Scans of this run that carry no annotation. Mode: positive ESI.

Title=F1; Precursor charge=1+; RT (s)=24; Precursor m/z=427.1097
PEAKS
{62.933, 4}
{136.062, 20}
{159.028, 100}
{291.070, 29}
//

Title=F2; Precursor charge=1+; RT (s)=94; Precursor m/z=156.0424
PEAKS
{53.940, 4}
{72.937, 17}
{74.097, 19}
{88.953, 1}
{90.948, 9}
{92.085, 1}
{108.958, 2}
{113.964, 25}
{115.963, 2}
{126.956, 1}
{128.071, 1}
{130.063, 14}
{131.974, 17}
{132.959, 4}
{133.975, 1}
{144.966, 2}
{156.042, 100}
//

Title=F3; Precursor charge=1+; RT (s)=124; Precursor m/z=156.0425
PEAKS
{53.940, 2}
{72.937, 22}
{74.097, 19}
{74.938, 2}
{90.948, 14}
{96.969, 1}
{108.958, 2}
{113.029, 1}
{113.964, 33}
{114.966, 1}
{115.964, 3}
{126.955, 1}
{130.063, 10}
{131.974, 22}
{132.958, 1}
{144.966, 2}
{149.984, 1}
{156.042, 100}
//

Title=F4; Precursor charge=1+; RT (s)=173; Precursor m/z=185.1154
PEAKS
{84.960, 19}
{100.864, 5}
{102.971, 7}
{118.012, 6}
{138.095, 5}
{173.828, 5}
{185.115, 100}
//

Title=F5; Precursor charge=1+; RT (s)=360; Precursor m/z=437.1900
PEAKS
{53.937, 3}
{73.879, 4}
{77.077, 3}
{113.000, 15}
{169.027, 5}
{235.150, 4}
{312.929, 4}
{437.194, 100}
//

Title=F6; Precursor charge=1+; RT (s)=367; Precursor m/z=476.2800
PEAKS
{120.966, 21}
{145.998, 5}
{176.992, 6}
{195.004, 7}
{313.272, 46}
{406.022, 5}
{415.222, 31}
{433.233, 100}
{434.236, 9}
{476.276, 10}
//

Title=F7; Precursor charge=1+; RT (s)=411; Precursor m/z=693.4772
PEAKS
{61.048, 6}
{86.097, 10}
{184.074, 11}
{377.937, 8}
{693.478, 100}
//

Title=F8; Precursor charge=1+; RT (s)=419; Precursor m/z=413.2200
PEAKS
{73.970, 3}
{100.970, 3}
{284.180, 3}
{293.178, 25}
{311.157, 5}
{311.190, 100}
{312.193, 5}
{329.201, 16}
{367.214, 7}
//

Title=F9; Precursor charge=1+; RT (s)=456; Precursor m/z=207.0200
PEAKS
{115.964, 100}
{116.972, 6}
{133.975, 46}
{156.991, 5}
{165.992, 6}
{184.001, 14}
//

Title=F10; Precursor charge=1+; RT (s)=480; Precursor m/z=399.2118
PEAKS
{57.070, 42}
{58.067, 5}
{67.013, 6}
{72.950, 5}
{168.099, 7}
{184.074, 9}
{399.211, 100}
//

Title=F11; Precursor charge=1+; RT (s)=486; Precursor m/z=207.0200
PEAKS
{115.964, 100}
{116.972, 6}
{133.975, 45}
{156.991, 6}
{165.991, 7}
{184.002, 12}
//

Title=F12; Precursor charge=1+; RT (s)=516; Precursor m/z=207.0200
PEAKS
{113.964, 5}
{115.964, 100}
{116.972, 6}
{133.975, 44}
{156.991, 4}
{165.991, 4}
{184.002, 11}
//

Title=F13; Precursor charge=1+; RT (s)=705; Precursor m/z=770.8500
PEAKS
{62.962, 6}
{90.976, 45}
{158.964, 43}
{226.952, 100}
{240.762, 8}
{281.060, 7}
{362.928, 9}
{430.917, 9}
{507.774, 7}
{531.760, 7}
//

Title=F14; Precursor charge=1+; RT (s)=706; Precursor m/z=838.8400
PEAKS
{90.977, 34}
{158.965, 44}
{226.931, 4}
{226.952, 100}
{362.926, 22}
{430.915, 5}
{604.279, 3}
{648.860, 3}
{662.338, 4}
{708.906, 3}
//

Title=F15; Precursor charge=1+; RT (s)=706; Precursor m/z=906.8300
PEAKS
{90.977, 44}
{158.964, 51}
{226.952, 100}
{362.928, 17}
{430.913, 12}
//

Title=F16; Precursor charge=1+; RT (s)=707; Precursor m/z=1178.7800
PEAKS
{90.977, 33}
{158.964, 40}
{226.952, 100}
{294.939, 4}
{362.926, 14}
{430.915, 12}
{498.901, 4}
//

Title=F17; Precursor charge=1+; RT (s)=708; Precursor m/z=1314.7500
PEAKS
{90.977, 27}
{158.964, 41}
{226.952, 100}
{362.925, 14}
{430.915, 10}
//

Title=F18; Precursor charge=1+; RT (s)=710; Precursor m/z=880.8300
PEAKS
{58.951, 5}
{64.978, 53}
{90.977, 14}
{93.917, 5}
{157.985, 6}
{158.964, 30}
{200.953, 100}
{226.953, 12}
{261.923, 6}
{286.798, 7}
{336.928, 38}
{379.891, 6}
{404.914, 8}
{675.810, 7}
{720.816, 7}
{725.545, 8}
{865.468, 7}
//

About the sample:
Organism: Mus musculus
MS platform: Q Exactive
Sample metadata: material: esophagus; extract: methanol-water (1:1); method: reverse phase C18, positive ESI, Q Exactive
Dataset: ABX 3D Mouse Plates 1-16
Keywords: 3DMouse
